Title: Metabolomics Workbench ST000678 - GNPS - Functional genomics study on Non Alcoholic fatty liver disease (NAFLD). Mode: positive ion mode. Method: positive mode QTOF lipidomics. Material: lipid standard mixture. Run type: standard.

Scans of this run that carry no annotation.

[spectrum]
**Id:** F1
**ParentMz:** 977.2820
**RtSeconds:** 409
mz	intensity
69.0501	9
71.0623	34
699.4585	15
916.0407	35
917.3833	108
947.3121	35
977.2800	1000

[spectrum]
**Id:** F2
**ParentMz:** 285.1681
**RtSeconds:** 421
mz	intensity
67.0543	304
138.9638	110
155.0226	347
181.0111	1000
229.1160	422

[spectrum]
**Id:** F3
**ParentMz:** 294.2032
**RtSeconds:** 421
mz	intensity
146.0729	196
161.0967	874
203.1050	641
210.1225	188
221.1092	403
221.1235	97
277.1823	1000

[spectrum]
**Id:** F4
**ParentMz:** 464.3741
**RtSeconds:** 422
mz	intensity
74.0975	499
343.0364	123
464.3762	1000

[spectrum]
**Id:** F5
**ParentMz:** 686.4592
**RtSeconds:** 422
mz	intensity
149.0226	342
167.0323	82
205.0824	101
279.1582	435
339.3019	36
391.2824	1000
408.3118	52
686.4563	163

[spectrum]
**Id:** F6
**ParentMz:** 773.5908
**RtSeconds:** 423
mz	intensity
184.0725	121
601.5150	70
725.5071	104
762.5975	1000
773.5873	172

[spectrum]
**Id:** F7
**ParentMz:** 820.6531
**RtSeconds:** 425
mz	intensity
184.0726	103
762.5970	1000
820.6508	222

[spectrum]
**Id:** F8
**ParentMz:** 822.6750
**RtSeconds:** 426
mz	intensity
184.0728	61
763.6014	147
764.6042	1000
784.5857	44

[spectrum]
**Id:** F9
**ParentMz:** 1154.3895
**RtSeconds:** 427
mz	intensity
184.0753	35
492.3451	21
575.5233	43
762.5859	239
762.6165	172
762.6439	20
784.5789	593
878.5306	21
1154.3892	1000

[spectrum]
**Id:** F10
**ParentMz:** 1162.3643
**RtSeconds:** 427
mz	intensity
492.3544	8
579.5364	7
610.5892	194
610.6588	7
781.5793	22
784.5807	18
1127.0079	8
1158.6559	17
1162.3690	1000

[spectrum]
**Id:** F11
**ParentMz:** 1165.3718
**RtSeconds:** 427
mz	intensity
601.5186	51
725.4996	94
784.5836	1000
785.5884	69
1165.3778	851

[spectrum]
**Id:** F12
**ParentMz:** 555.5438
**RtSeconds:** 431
mz	intensity
264.2694	134
265.2717	267
266.2741	139
267.2783	53
282.2830	31
283.2795	37
507.5238	40
519.5251	110
535.5240	85
536.5171	49
537.5300	1000
555.5418	292

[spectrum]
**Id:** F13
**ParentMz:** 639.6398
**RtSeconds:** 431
mz	intensity
88.1129	278
264.2671	49
516.5172	17
534.5213	198
552.5272	82
552.5614	11
639.6367	1000

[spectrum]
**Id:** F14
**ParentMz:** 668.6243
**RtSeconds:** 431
mz	intensity
58.0689	63
116.1426	134
117.1033	527
311.2940	219
312.3034	219
313.3081	146
574.5082	297
668.6286	1000

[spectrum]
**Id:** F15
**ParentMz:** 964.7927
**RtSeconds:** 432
mz	intensity
413.2656	170
574.5148	1000
964.7867	636

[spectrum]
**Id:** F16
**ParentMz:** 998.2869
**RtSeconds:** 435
mz	intensity
221.0834	10
223.0628	14
266.9973	23
281.0504	64
297.0809	15
341.0176	64
355.0692	201
371.1006	221
415.0341	13
429.0876	169
445.1190	154
503.1057	89
519.1379	32
593.1558	7
725.1603	9
741.1905	9
947.2132	11
963.2484	157
995.0951	7
998.2842	1000

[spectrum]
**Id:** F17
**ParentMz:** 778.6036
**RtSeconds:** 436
mz	intensity
579.5323	468
720.5535	278
778.6034	1000

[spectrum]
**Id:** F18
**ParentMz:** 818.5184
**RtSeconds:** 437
mz	intensity
445.1943	46
715.4612	139
758.4955	1000
818.5209	396

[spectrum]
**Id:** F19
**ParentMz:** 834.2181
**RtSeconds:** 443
mz	intensity
223.0636	21
266.9954	22
281.0490	41
297.0770	14
341.0137	35
355.0697	160
371.1011	204
429.0878	79
445.1197	85
447.0961	18
519.1395	6
834.2123	1000

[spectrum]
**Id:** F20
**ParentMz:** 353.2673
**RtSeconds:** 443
mz	intensity
74.0991	429
75.0990	55
353.2697	1000

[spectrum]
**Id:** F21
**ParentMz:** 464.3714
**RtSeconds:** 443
mz	intensity
74.0979	504
88.1076	22
149.0201	35
343.0056	27
382.3979	79
382.4193	126
447.2529	45
464.3714	1000

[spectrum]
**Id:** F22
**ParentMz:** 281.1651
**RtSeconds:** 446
mz	intensity
121.0308	40
122.0311	57
149.0235	641
150.0254	854
151.0283	1000
205.0910	57
206.0882	90
207.0916	312
281.1684	375

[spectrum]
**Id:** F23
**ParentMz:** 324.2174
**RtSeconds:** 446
mz	intensity
84.0817	39
86.0964	60
149.0200	446
205.0751	46
205.0897	54
223.1102	16
223.1566	16
279.1566	234
324.2162	1000

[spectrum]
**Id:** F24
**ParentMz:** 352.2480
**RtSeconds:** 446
mz	intensity
74.0981	1000

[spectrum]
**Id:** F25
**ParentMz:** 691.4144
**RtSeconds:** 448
mz	intensity
301.1400	294
413.2643	1000
691.4192	377

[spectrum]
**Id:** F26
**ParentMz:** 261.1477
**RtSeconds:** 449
mz	intensity
98.9743	1000
99.9925	114

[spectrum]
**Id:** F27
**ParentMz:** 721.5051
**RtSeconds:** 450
mz	intensity
579.5334	72
580.5319	847
721.4983	1000

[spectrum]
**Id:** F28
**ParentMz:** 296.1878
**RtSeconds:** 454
mz	intensity
149.0223	1000
205.0847	214
279.1584	219

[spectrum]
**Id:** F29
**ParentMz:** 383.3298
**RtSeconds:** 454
mz	intensity
253.1940	33
301.1381	481
327.0638	49
339.0087	25
383.3314	1000

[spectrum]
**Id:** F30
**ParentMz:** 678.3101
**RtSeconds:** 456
mz	intensity
133.0919	105
177.1124	122
580.5314	605
580.5411	550
663.4488	1000
